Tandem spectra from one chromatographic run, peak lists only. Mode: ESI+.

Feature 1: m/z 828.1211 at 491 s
strong (>30%): 536.318 538.333
medium (5-30%): 132.101 346.184 466.276 572.293 664.231
weak (<5%): 104.106 192.122 386.216

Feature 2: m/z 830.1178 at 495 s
strong (>30%): 536.318 538.330
medium (5-30%): 346.183 466.277 537.321 540.339 574.293
weak (<5%): 373.207 386.214

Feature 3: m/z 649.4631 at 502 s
strong (>30%): 649.458
medium (5-30%): 184.072 195.002 349.232 487.285
weak (<5%): 104.106 327.252 347.094 350.236 365.103 367.243 488.287 521.303 521.374

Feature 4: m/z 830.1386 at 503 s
strong (>30%): 538.333
medium (5-30%): 468.292 536.318 540.349
weak (<5%): 574.308 666.245

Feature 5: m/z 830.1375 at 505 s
strong (>30%): 536.317 538.336 540.350
medium (5-30%): 86.096 184.073 346.183 468.297 574.301
weak (<5%): 132.101

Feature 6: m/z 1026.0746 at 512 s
strong (>30%): 606.359 608.375
medium (5-30%): 190.106 360.199 374.215 400.230 536.318 607.363 642.335 734.270
weak (<5%): 320.168 404.224

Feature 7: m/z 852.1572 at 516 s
strong (>30%): 560.355
medium (5-30%): 236.148 370.220 490.313 542.345 544.361 562.370
weak (<5%): 184.073 186.111 688.263

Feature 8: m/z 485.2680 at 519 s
strong (>30%): 285.241 286.244
medium (5-30%): 139.015 213.051
weak (<5%): 201.034 405.238

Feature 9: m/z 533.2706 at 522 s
strong (>30%): 533.269
medium (5-30%): 104.106
weak (<5%): 132.101 185.041 371.218

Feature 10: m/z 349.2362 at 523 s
strong (>30%): 215.178 229.193 239.177 257.188 349.233
medium (5-30%): 133.100 145.100 159.116 161.131 173.131 175.147 213.162 229.159 275.198

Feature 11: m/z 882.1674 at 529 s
strong (>30%): 590.364
medium (5-30%): 400.230 520.323 591.368 592.380 593.382
weak (<5%): 132.101 190.106 626.339

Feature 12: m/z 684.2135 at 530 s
strong (>30%): 520.323
medium (5-30%): 346.183 521.326 522.338 523.342 556.301

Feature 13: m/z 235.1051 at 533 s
strong (>30%): 151.038 235.105
medium (5-30%): 111.053
weak (<5%): 152.041

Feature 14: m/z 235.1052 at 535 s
strong (>30%): 151.038 235.105
medium (5-30%): 111.053

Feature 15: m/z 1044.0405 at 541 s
strong (>30%): 588.349 590.365
medium (5-30%): 190.106 320.168 400.229 440.261 510.302 518.307 592.382 624.326 626.340 718.273 752.235 754.247

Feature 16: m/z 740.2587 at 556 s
strong (>30%): 574.370 575.373 576.380
medium (5-30%): 400.230 577.386 578.392 612.346
weak (<5%): 190.106 320.168

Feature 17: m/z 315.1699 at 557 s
strong (>30%): 154.108 170.085 315.170
medium (5-30%): 171.088
weak (<5%): 114.961 153.102 155.111 186.164

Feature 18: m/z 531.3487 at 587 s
strong (>30%): 531.347
weak (<5%): 513.278

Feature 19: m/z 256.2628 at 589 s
strong (>30%): 256.262
medium (5-30%): 144.137
weak (<5%): 167.993

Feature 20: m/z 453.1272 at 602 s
strong (>30%): 95.085 109.100 121.100 147.116 173.131 185.132 199.147 211.148 213.163 325.214 326.222 425.125 435.284 435.325

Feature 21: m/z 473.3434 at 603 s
strong (>30%): 473.282 473.339

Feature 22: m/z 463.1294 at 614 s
strong (>30%): 95.085 107.085 109.100 123.080 123.117 135.116 137.096 173.095 185.031 237.145 435.144 440.154 456.774 463.123

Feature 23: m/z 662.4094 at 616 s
strong (>30%): 662.415
medium (5-30%): 62.053 69.038 82.069 102.128 181.134 184.072 206.045 218.055 251.167 281.271 363.707 590.354 613.796

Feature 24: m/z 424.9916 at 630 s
strong (>30%): 424.991
weak (<5%): 95.085 107.085 109.101 121.101 161.134 191.107 247.147 250.134 369.204 393.280 407.291 407.333 409.970

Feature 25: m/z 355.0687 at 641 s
strong (>30%): 91.057 268.977 285.008 303.018

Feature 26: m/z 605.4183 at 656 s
strong (>30%): 545.251
medium (5-30%): 129.054 173.132 215.178 257.189 573.245 605.423
weak (<5%): 145.101 159.116 229.194 459.214

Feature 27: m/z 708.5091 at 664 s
strong (>30%): 495.262 551.324 607.386
medium (5-30%): 439.201
weak (<5%): 498.378 663.448

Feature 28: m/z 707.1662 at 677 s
strong (>30%): 707.165
medium (5-30%): 211.093 236.148 423.198 428.333 446.345 498.376 519.362 533.376
weak (<5%): 197.079 198.952 472.356 496.357 679.781

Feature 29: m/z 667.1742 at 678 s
strong (>30%): 311.292 312.296
medium (5-30%): 51.072 64.929 76.074 104.019 141.032 149.991 327.231 462.072 473.252 506.384 548.213 577.063

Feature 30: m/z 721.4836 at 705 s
strong (>30%): 467.257 469.274 721.480
medium (5-30%): 285.239 397.268 493.270 495.287 575.536
weak (<5%): 143.098 423.407 452.939 535.289 695.311 705.759

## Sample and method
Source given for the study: environmental samples
Acquired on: LTQ Orbitrap Elite
Study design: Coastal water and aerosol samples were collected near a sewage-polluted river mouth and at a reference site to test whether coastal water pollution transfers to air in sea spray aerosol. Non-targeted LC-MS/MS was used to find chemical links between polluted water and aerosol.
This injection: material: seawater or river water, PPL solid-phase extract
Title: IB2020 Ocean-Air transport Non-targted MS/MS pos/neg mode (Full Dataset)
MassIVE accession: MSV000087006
